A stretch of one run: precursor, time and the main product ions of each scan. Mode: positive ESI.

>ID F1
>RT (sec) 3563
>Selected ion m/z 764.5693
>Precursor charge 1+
102.127(100)
184.073(77)
185.076(17)
186.077(6)
495.232(3)

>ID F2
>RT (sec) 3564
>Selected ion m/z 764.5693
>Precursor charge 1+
184.072(100)
185.082(24)
186.133(6)
361.221(2)
378.355(3)
404.302(11)
579.546(36)
584.548(5)
602.660(2)
663.639(4)
746.719(5)
764.580(2)

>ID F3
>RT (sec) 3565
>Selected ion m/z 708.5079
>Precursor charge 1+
440.216(2)
495.265(23)
496.268(48)
551.327(32)
552.330(100)
607.389(14)
608.393(82)
664.455(24)

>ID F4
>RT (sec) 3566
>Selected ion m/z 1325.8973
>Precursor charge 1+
439.190(7)
440.276(6)
495.235(20)
496.348(22)
497.380(6)
551.341(17)
552.363(18)
553.369(7)
607.364(21)
608.426(28)
609.378(12)
663.491(48)
664.478(100)
665.547(50)

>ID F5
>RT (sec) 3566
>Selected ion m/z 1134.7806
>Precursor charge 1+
612.661(3)
630.676(49)
648.573(11)
792.671(6)
810.776(4)
954.799(16)
972.018(3)
972.767(15)
1116.810(100)

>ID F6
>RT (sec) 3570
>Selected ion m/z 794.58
132.138(18)
164.008(4)
184.073(100)
264.268(2)
631.564(2)
653.547(17)

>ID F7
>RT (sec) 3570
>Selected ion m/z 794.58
184.030(29)
404.415(4)
405.308(5)
406.307(2)
609.568(4)
613.745(6)
631.644(3)
639.645(2)
652.764(5)
653.610(100)
734.692(5)
735.687(7)
750.665(5)
751.575(17)

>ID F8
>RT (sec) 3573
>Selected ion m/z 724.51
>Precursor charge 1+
219.273(3)
361.201(31)
364.346(100)
579.367(3)
581.539(4)
605.742(7)
627.632(18)
663.625(10)
664.592(5)
665.586(18)
668.651(7)
669.644(11)
706.641(17)
707.735(12)

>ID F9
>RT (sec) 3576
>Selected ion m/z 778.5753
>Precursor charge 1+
184.043(2)
294.303(3)
361.277(4)
364.200(2)
387.269(36)
389.306(4)
390.320(13)
392.267(100)
393.104(3)
418.303(20)
637.580(7)
760.602(18)

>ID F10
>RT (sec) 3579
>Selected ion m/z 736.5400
184.073(100)
185.076(23)
186.077(9)
227.200(6)
228.205(4)
266.284(27)
292.299(3)
294.315(6)
551.329(4)
607.388(8)
663.448(4)

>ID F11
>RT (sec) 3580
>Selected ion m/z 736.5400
184.030(57)
185.104(17)
186.088(6)
227.276(9)
228.256(5)
266.298(34)
283.276(7)
551.597(14)
595.576(10)
607.504(9)
641.130(7)
663.513(100)
718.765(5)
719.592(7)

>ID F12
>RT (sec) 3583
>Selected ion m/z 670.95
283.220(29)
284.320(42)
295.279(20)
312.346(49)
388.444(16)
397.339(16)
411.321(17)
523.538(43)
613.614(20)
614.420(39)
634.840(16)
652.649(100)
653.401(55)
654.311(74)

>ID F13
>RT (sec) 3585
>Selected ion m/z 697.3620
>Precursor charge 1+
323.353(100)
340.055(27)
678.512(3)
679.696(20)
680.420(79)

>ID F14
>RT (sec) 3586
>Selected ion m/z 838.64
184.047(100)
185.012(4)
653.606(96)
778.594(4)
779.617(9)
820.728(11)

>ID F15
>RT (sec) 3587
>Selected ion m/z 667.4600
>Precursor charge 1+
385.148(7)
386.146(5)
439.194(4)
440.206(7)
441.210(29)
442.212(42)
443.214(24)
496.270(12)
497.271(55)
498.274(100)
499.276(86)
553.349(5)
554.337(17)
555.339(22)

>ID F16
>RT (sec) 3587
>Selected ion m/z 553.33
385.144(3)
440.205(13)
441.208(25)
496.268(26)
497.270(100)
553.333(21)

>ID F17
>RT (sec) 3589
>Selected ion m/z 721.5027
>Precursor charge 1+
184.031(100)
185.158(18)
309.266(5)
580.722(55)
661.507(9)
668.782(4)
702.659(4)
703.788(7)
704.755(5)

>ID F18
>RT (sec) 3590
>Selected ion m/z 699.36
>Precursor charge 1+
305.345(18)
306.357(6)
307.323(7)
323.347(66)
324.369(31)
325.368(39)
340.071(11)
341.074(8)
342.084(24)
679.681(5)
681.760(33)
682.469(100)

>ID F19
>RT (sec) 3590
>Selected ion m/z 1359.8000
994.927(100)
996.008(50)
1156.915(60)
1157.916(32)

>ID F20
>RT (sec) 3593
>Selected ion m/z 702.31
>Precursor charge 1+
309.348(6)
313.333(9)
339.260(22)
364.260(100)
390.306(73)
392.323(25)
642.484(5)
643.770(4)
683.860(8)
684.611(37)
685.452(16)

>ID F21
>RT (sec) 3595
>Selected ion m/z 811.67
184.097(100)
627.646(3)
670.685(8)
751.620(17)
752.644(11)
793.744(20)

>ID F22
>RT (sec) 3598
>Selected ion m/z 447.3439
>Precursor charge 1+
99.098(26)
141.121(92)
149.117(8)
289.156(100)
307.174(40)
429.468(4)

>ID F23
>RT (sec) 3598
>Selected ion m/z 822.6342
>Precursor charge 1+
184.019(93)
556.337(3)
681.597(100)
762.625(4)
763.586(22)

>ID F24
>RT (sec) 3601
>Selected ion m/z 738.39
283.329(16)
361.393(14)
378.266(61)
400.417(15)
482.574(27)
558.679(15)
663.536(35)
664.830(23)
665.707(34)
695.644(100)
703.617(13)
719.745(18)
720.753(63)
721.745(15)

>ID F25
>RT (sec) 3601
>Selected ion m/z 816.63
184.097(100)
185.079(28)
186.116(9)
432.302(8)
630.683(3)
631.610(90)
773.574(3)
798.806(2)

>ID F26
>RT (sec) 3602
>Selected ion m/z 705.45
184.156(46)
185.183(6)
364.372(5)
392.483(7)
393.337(14)
564.543(45)
647.615(12)
649.581(17)
663.450(10)
669.706(12)
670.677(6)
686.791(15)
687.722(100)
688.627(22)

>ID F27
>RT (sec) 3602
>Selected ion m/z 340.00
91.008(2)
104.016(2)
105.024(1)
121.019(3)
124.022(1)
130.991(25)
168.988(1)
196.983(7)
216.989(2)
218.985(5)
230.021(2)
263.011(2)
276.042(31)
340.004(100)

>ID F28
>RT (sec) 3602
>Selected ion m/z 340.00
82.944(4)
104.014(11)
121.101(6)
122.154(4)
131.083(6)
164.961(5)
219.054(25)
247.301(11)
263.074(37)
266.297(11)
276.117(100)
305.283(5)
321.265(6)
322.396(13)

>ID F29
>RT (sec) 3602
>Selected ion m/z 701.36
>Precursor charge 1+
306.339(4)
307.372(9)
323.321(12)
326.338(8)
340.149(3)
342.079(10)
343.059(9)
442.367(3)
584.626(3)
641.718(7)
643.882(3)
645.383(2)
682.724(8)
684.141(100)

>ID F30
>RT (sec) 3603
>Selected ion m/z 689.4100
184.213(8)
366.337(9)
405.477(7)
501.494(8)
545.769(7)
591.632(7)
615.755(12)
629.749(12)
632.750(7)
633.576(47)
643.806(17)
670.831(16)
671.777(100)
672.722(23)

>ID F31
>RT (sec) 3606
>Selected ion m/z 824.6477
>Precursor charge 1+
184.080(100)
185.040(3)
454.549(10)
455.557(6)
641.688(3)
683.661(14)
765.636(6)
806.922(2)
807.553(3)

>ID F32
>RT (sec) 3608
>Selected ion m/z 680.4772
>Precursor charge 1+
155.173(4)
311.299(39)
340.126(4)
507.479(4)
536.667(4)
539.583(4)
540.665(5)
550.780(4)
617.673(4)
624.540(15)
645.685(5)
662.848(48)
663.507(100)
664.123(6)

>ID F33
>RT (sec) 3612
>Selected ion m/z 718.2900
184.034(80)
304.003(3)
378.263(9)
379.358(9)
380.285(5)
392.356(4)
393.337(3)
478.342(4)
577.540(100)
658.825(3)
662.534(4)
699.706(15)
700.672(20)
701.582(4)

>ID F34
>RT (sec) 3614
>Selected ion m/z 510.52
297.189(2)
326.314(3)
339.387(3)
367.440(4)
475.564(7)
492.500(25)
493.488(100)

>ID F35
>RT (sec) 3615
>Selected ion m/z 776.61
184.062(100)
385.275(3)
386.289(3)
390.273(2)
392.309(9)
591.601(16)
635.633(11)
653.652(5)
733.587(69)
758.705(4)

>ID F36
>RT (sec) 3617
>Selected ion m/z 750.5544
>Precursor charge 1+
184.154(100)
340.391(19)
361.361(27)
364.386(57)
387.292(20)
390.402(83)
565.455(33)
607.609(20)
609.649(19)
663.608(99)
664.684(24)
707.599(18)
732.576(45)
733.821(24)

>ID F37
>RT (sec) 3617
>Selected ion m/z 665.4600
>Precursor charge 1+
106.031(2)
327.229(3)
439.200(2)
440.205(9)
441.209(12)
495.265(12)
496.268(77)
497.270(100)
551.332(4)
552.330(37)
553.333(99)
582.923(2)
608.387(4)
609.395(33)

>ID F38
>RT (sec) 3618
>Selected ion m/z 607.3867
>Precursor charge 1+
383.139(7)
439.202(42)
495.264(100)
551.327(17)

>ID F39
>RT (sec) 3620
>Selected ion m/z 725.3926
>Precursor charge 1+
362.412(9)
363.362(35)
364.279(100)
365.337(22)
366.340(9)
585.624(19)
627.672(10)
628.748(10)
666.651(13)
669.572(28)
670.610(24)
707.728(46)
708.635(61)
709.527(23)

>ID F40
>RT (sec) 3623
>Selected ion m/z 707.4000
184.042(23)
185.056(3)
321.989(86)
333.343(23)
351.338(77)
651.482(3)
688.783(9)
690.226(100)

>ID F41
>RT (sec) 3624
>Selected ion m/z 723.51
184.079(47)
185.118(20)
340.070(8)
371.150(34)
372.122(28)
373.057(52)
599.774(20)
611.556(9)
663.588(22)
664.615(100)
667.572(73)
704.813(14)
705.891(46)
706.565(42)

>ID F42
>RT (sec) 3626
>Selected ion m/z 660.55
269.177(4)
287.237(12)
339.287(72)
361.282(11)
624.671(2)
625.572(16)
642.604(17)
643.554(100)

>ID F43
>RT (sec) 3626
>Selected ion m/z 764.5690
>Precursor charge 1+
102.127(40)
124.999(2)
184.073(100)
185.076(22)
186.077(9)
262.252(2)
292.299(2)

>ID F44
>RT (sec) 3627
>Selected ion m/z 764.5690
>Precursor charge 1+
184.035(100)
185.087(24)
186.078(8)
262.266(5)
293.328(3)
378.322(4)
508.530(2)
524.382(2)
579.559(77)
584.551(7)
720.977(3)
721.604(10)
746.702(10)
747.725(4)

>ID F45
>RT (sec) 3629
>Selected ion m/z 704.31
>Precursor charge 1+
131.894(5)
165.030(5)
184.073(100)
185.076(10)
241.197(5)
306.749(5)
313.273(44)
315.318(5)
558.507(5)
601.035(5)
635.852(5)
704.316(16)

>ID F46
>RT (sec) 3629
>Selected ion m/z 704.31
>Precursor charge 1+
184.106(14)
313.286(21)
364.269(6)
392.273(100)
563.460(9)
643.322(2)
667.697(2)
668.649(3)
685.786(8)
686.692(28)
687.738(2)
695.488(2)

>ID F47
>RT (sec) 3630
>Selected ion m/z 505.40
123.066(7)
193.202(8)
267.154(8)
309.335(8)
337.334(8)
351.343(7)
365.262(6)
379.440(7)
393.436(9)
421.476(11)
469.678(13)
486.350(7)
487.520(100)
488.507(11)

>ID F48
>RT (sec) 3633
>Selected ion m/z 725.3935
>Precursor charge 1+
361.206(24)
362.254(25)
364.363(100)
365.374(72)
584.672(12)
627.747(24)
651.733(13)
666.708(31)
667.653(21)
669.569(41)
681.707(10)
706.977(27)
707.752(85)
708.560(80)

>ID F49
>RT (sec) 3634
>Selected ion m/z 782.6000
184.082(2)
364.262(3)
365.243(3)
389.341(5)
390.322(35)
391.314(50)
392.289(47)
393.287(30)
394.286(12)
418.312(2)
641.574(100)
723.558(5)
763.687(3)
764.629(17)

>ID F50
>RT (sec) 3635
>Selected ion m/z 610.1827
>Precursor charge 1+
147.065(6)
149.044(15)
221.084(34)
239.094(10)
266.998(16)
281.050(22)
281.247(5)
285.009(25)
299.061(15)
355.069(100)
400.983(15)
415.035(11)
497.270(6)
553.334(5)

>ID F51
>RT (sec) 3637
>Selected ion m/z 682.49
121.100(6)
280.262(5)
283.262(16)
297.278(28)
311.293(100)
312.297(99)
313.300(38)
331.652(4)
535.143(4)
554.654(4)
577.133(4)
646.610(14)
664.616(8)
667.024(4)

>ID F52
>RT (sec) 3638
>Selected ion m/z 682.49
311.317(60)
312.324(53)
313.377(25)
327.261(13)
396.363(15)
439.308(12)
440.397(17)
552.532(23)
570.477(12)
624.736(20)
646.742(16)
647.700(18)
664.686(100)
665.722(47)

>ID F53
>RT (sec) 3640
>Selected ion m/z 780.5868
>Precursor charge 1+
294.355(3)
364.322(5)
389.415(40)
390.385(46)
391.431(17)
392.315(100)
392.959(3)
417.385(2)
639.668(13)
762.675(22)

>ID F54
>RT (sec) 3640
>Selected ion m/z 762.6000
184.044(100)
185.045(3)
294.302(6)
577.539(15)
621.616(15)
638.671(3)

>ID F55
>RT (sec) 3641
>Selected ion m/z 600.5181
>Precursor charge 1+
355.279(3)
383.306(100)
384.024(3)
411.366(14)
439.383(80)
582.600(6)
583.543(3)

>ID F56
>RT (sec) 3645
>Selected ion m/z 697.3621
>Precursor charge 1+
305.292(20)
323.317(100)
340.013(23)
678.652(4)
680.195(95)

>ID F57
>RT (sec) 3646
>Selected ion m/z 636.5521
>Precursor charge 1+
313.342(7)
337.289(21)
339.302(21)
363.287(6)
578.753(3)
580.492(3)
601.537(81)
618.643(27)
619.558(100)

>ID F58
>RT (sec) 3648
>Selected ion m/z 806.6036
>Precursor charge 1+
184.031(3)
389.347(34)
390.271(61)
391.295(3)
416.287(9)
417.375(28)
418.304(100)
420.347(3)
421.303(3)
444.338(4)
621.524(3)
665.628(19)
762.592(4)
788.586(28)

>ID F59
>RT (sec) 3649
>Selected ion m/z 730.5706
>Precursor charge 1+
266.318(2)
313.295(3)
339.299(6)
364.286(100)
364.931(3)
367.325(32)
392.294(27)
418.325(22)
712.626(23)

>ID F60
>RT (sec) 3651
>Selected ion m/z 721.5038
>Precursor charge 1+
184.073(100)
185.076(10)
371.046(42)
437.964(2)
524.768(2)
550.521(2)
607.368(3)
655.078(2)
656.534(2)

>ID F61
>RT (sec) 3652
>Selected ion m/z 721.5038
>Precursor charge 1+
184.113(57)
185.168(6)
371.156(100)
371.943(3)
580.651(5)
663.694(7)
685.765(3)
686.597(3)
703.685(11)
704.650(7)

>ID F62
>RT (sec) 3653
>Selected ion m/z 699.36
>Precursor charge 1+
323.353(82)
325.383(39)
340.108(13)
341.081(9)
342.047(24)
425.319(14)
453.519(8)
454.528(18)
475.565(8)
551.642(6)
568.613(15)
681.029(20)
681.769(62)
682.501(100)

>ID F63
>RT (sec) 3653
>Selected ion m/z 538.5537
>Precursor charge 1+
95.085(4)
109.101(3)
123.116(2)
183.174(7)
211.205(3)
239.236(100)
267.267(93)
272.294(4)
284.294(7)
300.325(4)
312.326(2)
323.330(7)
520.543(17)
538.552(42)

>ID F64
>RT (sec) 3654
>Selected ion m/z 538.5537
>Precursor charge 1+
183.184(3)
211.209(2)
239.246(92)
267.294(100)
270.266(3)
272.290(12)
282.312(7)
284.301(8)
295.368(2)
300.343(19)
312.380(4)
323.349(9)
520.563(36)
521.416(10)

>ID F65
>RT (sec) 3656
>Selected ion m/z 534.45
238.242(3)
296.353(5)
380.197(4)
408.397(5)
458.506(4)
464.551(3)
474.556(4)
476.468(12)
479.316(6)
490.489(4)
498.436(10)
506.515(4)
516.530(100)
517.460(15)

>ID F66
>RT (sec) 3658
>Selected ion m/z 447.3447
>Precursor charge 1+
99.126(22)
141.107(82)
149.029(4)
289.133(100)
307.188(33)
429.240(2)

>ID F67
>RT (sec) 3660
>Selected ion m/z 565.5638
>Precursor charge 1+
267.328(14)
282.330(58)
299.374(89)
310.382(53)
327.376(100)
509.298(19)
537.724(2)
546.753(11)
547.648(78)
548.651(38)

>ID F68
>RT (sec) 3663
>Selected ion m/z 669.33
283.258(32)
284.262(8)
295.257(65)
311.290(34)
312.308(9)
339.930(22)
429.194(14)
538.580(8)
611.591(8)
612.430(18)
613.438(52)
650.648(45)
651.649(87)
652.385(100)

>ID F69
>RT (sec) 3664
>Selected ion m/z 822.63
184.049(100)
526.388(5)
536.566(2)
554.448(5)
637.727(2)
639.745(3)
681.674(41)
762.755(3)
763.718(34)
779.689(5)
804.996(2)

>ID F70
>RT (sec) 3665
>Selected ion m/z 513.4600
145.183(6)
173.184(24)
187.150(5)
201.139(100)
202.153(11)
219.179(7)
243.195(19)
246.209(8)
261.113(4)
457.318(10)
458.424(4)
470.332(6)
495.451(13)
496.598(13)

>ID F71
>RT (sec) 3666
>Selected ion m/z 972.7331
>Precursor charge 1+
297.174(5)
362.203(8)
546.478(5)
630.711(31)
631.642(6)
648.612(11)
840.951(15)
841.656(48)
843.148(5)
868.228(7)
891.747(5)
937.938(6)
954.700(100)
955.768(7)

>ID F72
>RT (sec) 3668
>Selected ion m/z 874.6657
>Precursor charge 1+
184.043(100)
212.193(3)
564.456(3)
688.961(4)
689.698(47)
733.750(18)
789.688(2)
814.784(2)
815.773(6)
856.848(5)

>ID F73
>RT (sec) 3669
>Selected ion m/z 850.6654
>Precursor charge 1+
184.037(100)
185.046(5)
480.581(4)
667.592(4)
709.639(7)
791.617(18)
832.805(3)

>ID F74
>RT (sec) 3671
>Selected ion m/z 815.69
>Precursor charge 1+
184.117(100)
185.067(25)
186.061(10)
797.797(29)

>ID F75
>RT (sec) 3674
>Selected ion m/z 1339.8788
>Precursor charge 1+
540.461(17)
650.730(16)
774.696(100)
788.559(65)
800.702(17)
956.874(41)
974.859(22)
1119.085(20)
1136.797(28)
1163.884(17)
1178.026(22)
1269.388(17)
1308.251(21)
1321.976(74)

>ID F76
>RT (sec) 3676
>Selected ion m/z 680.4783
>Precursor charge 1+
311.278(49)
356.413(6)
504.727(7)
568.697(7)
617.828(8)
619.745(17)
620.686(11)
622.622(13)
623.447(7)
624.409(58)
644.860(15)
645.740(38)
662.755(100)
663.615(50)

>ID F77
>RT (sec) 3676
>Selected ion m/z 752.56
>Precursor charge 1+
184.060(6)
361.246(13)
364.268(18)
386.338(3)
389.340(9)
390.406(4)
392.293(68)
414.288(4)
589.600(3)
611.578(7)
628.604(4)
629.626(3)
709.589(100)
734.662(17)

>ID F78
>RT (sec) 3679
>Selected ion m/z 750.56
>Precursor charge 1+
124.999(3)
184.073(100)
185.076(23)
186.077(10)
626.581(2)

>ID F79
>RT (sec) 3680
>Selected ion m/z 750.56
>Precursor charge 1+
184.044(100)
185.026(28)
186.054(9)
364.220(3)
387.347(2)
390.367(5)
626.653(16)
732.789(5)

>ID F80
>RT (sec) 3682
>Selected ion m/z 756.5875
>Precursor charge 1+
339.298(4)
364.259(24)
367.320(26)
390.287(100)
390.977(3)
392.315(4)
393.321(11)
418.327(25)
444.311(5)
446.333(4)
615.565(28)
738.619(22)

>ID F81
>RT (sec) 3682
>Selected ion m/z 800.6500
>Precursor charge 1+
184.087(100)
185.050(3)
657.672(7)
658.711(19)
659.660(92)
782.704(3)

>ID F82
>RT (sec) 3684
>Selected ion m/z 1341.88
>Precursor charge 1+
594.704(26)
748.700(100)
774.720(98)
775.850(22)
776.735(39)
842.414(18)
874.893(28)
958.763(26)
1120.923(31)
1138.991(36)
1179.857(14)
1323.960(30)
1324.793(16)
1326.611(14)

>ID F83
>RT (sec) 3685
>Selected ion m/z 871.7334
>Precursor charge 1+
565.540(2)
685.807(13)
686.678(81)
688.620(13)
689.760(6)
770.542(3)
786.422(5)
795.579(2)
811.721(9)
812.675(100)
813.638(90)
828.632(3)
853.749(14)
854.775(7)

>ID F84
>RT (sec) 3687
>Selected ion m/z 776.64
125.000(4)
146.982(5)
184.073(100)
185.076(21)
186.077(7)
652.599(26)

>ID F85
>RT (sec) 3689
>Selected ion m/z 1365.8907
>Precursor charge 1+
677.690(22)
787.993(16)
813.160(21)
814.000(24)
814.921(44)
871.736(14)
1000.946(21)
1162.059(21)
1162.934(24)
1164.098(48)
1186.977(15)
1236.813(14)
1291.075(14)
1349.095(100)

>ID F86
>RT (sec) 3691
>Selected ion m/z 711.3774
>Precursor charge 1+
319.325(25)
336.350(2)
337.372(100)
340.000(28)
565.640(8)
586.699(2)
587.712(7)
655.539(8)
666.589(3)
691.797(2)
692.836(9)
694.280(91)

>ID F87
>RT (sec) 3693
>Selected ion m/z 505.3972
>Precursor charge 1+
109.072(8)
111.151(5)
123.138(10)
137.137(7)
179.220(4)
305.333(4)
393.446(5)
403.467(5)
449.266(5)
459.512(7)
469.453(9)
486.790(10)
487.505(100)
488.450(10)

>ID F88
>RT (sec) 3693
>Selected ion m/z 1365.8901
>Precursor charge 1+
145.167(4)
149.938(4)
170.044(5)
184.073(7)
192.058(4)
430.163(5)
466.571(6)
541.198(4)
624.873(5)
655.233(5)
998.756(6)
999.723(7)
1358.273(5)
1365.872(100)

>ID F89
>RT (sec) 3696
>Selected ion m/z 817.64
184.084(100)
185.127(21)
186.156(5)
632.693(20)
799.846(5)

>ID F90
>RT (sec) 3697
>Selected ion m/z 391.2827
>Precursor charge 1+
113.100(31)
148.992(100)
167.014(20)
261.117(15)
279.127(91)
294.322(10)

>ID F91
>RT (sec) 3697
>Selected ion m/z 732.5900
97.101(3)
184.073(100)
339.288(19)
340.292(29)
341.295(16)
367.320(6)
368.323(11)
369.326(8)
392.291(2)
393.295(5)
394.298(3)
591.569(56)

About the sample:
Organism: Homo sapiens
Instrument: LTQ Orbitrap Velos
Time: 24 h
Treatment: icMERS-CoV infection
Material: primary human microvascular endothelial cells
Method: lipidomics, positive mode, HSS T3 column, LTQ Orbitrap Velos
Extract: MPLEx chloroform phase (lipids)
Project: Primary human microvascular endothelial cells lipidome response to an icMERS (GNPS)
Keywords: omics, lipidomics, MERS-CoV
